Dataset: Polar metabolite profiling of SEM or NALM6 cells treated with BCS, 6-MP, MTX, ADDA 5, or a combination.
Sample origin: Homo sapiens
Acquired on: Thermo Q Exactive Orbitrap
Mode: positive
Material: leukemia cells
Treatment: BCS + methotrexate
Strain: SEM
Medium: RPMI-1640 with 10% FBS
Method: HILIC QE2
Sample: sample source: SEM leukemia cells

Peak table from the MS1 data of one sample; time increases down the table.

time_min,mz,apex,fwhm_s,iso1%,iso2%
8.11,520.104,2.0e5,6,-,-
8.11,322.113,2.0e5,60,-,-
8.11,224.076,1.7e5,10,-,-
8.11,89.060,1.3e5,32,-,-
8.11,418.145,1.1e5,10,-,-
8.13,358.124,7.8e5,56,18,-
8.13,203.056,5.3e5,7,-,-
8.13,154.043,3.2e5,12,-,-
8.13,123.040,2.8e5,57,-,-
8.13,330.081,2.5e5,72,-,-
8.13,426.096,2.2e5,29,-,-
8.13,442.108,2.1e5,25,-,-
8.13,378.122,1.8e5,12,-,-
8.13,426.986,1.5e5,7,-,-
8.13,404.101,1.4e5,21,-,-
8.13,339.103,1.3e5,7,-,-
8.13,178.035,1.2e5,34,-,-
8.16,305.134,2.4e5,15,-,-
8.16,416.129,2.2e5,50,-,-
8.16,278.026,2.1e5,15,-,-
8.16,81.045,2.1e5,23,-,-
8.16,459.070,1.4e5,7,-,-
8.16,163.079,1.4e5,13,-,-
8.18,163.071,2.2e5,20,-,-
8.18,313.066,2.0e5,13,-,-
8.18,246.097,2.0e5,47,-,-
8.18,213.160,1.8e5,60,-,-
8.18,138.032,1.7e5,13,-,-
8.18,191.164,1.6e5,26,-,-
8.18,128.071,1.5e5,15,-,-
8.18,328.113,1.4e5,13,-,-
8.18,164.067,1.4e5,41,-,-
8.18,379.134,1.3e5,13,-,-
8.20,271.092,1.2e6,23,16,-
8.20,230.066,1.1e6,26,-,-
8.20,186.076,1.1e6,16,-,-
8.20,149.035,1.0e6,13,-,-
8.20,109.040,9.4e5,13,-,-
8.20,216.050,7.3e5,15,-,-
8.20,140.071,5.0e5,12,-,-
8.20,243.047,4.3e5,16,-,-
8.20,186.053,4.1e5,12,-,-
8.20,375.083,1.7e5,6,-,-
8.20,158.081,1.7e5,6,-,-
8.20,221.065,1.7e5,9,-,-
8.20,208.072,1.3e5,9,-,-
8.20,283.092,1.3e5,19,-,-
8.23,344.090,9.2e5,10,-,-
8.23,169.061,7.0e5,16,-,-
8.23,204.063,6.5e5,13,-,-
8.23,279.118,5.4e5,22,-,-
8.23,227.102,4.9e5,29,-,-
8.23,192.040,3.8e5,28,-,-
8.23,572.117,3.3e5,38,-,-
8.23,168.042,2.2e5,9,-,-
8.25,151.050,4.6e5,13,-,-
8.25,203.058,4.0e5,10,-,-
8.25,185.049,2.9e5,12,-,-
8.25,334.113,2.5e5,41,-,-
8.25,291.021,2.3e5,7,-,-
8.25,306.014,2.1e5,7,-,-
8.25,95.060,1.9e5,18,-,-
8.25,369.092,1.4e5,26,-,-
8.28,160.060,1.1e6,15,-,-
8.28,173.021,9.5e5,10,-,-
8.28,295.113,6.5e5,25,-,-
8.28,98.984,6.1e5,10,-,-
8.28,272.087,4.8e5,37,-,-
8.28,332.108,4.1e5,37,-,-
8.28,88.039,2.8e5,12,-,-
8.28,331.044,2.0e5,9,-,-
8.28,368.108,1.9e5,37,-,-
8.28,753.099,1.9e5,16,-,-
8.28,761.585,1.8e5,66,-,-
8.28,228.098,1.7e5,22,-,-
8.28,180.113,1.6e5,12,-,-
8.30,127.050,7.4e5,19,-,-
8.30,269.076,6.7e5,28,-,-
8.30,180.087,5.1e5,23,-,-
8.30,366.115,3.3e5,9,-,-
8.30,318.092,3.3e5,13,-,-
8.30,291.118,3.1e5,79,-,-
8.30,236.150,2.6e5,13,-,-
8.30,390.114,2.5e5,18,-,-
8.30,224.066,1.9e5,12,-,-
8.30,789.617,1.8e5,62,-,-
8.30,174.059,1.6e5,38,-,-
8.30,368.118,1.5e5,12,-,-
8.33,199.071,1.0e6,12,-,-
8.33,305.001,6.9e5,13,-,-
8.33,181.061,4.9e5,15,-,-
8.33,112.039,4.5e5,29,-,-
8.33,300.994,4.5e5,12,-,-
8.33,301.102,4.3e5,41,-,-
8.33,280.102,4.3e5,62,-,-
8.33,262.103,4.1e5,29,-,-
8.33,150.066,3.7e5,10,-,-
8.33,238.082,2.8e5,34,-,-
8.33,125.035,2.3e5,12,-,-
8.33,264.107,2.2e5,50,-,-
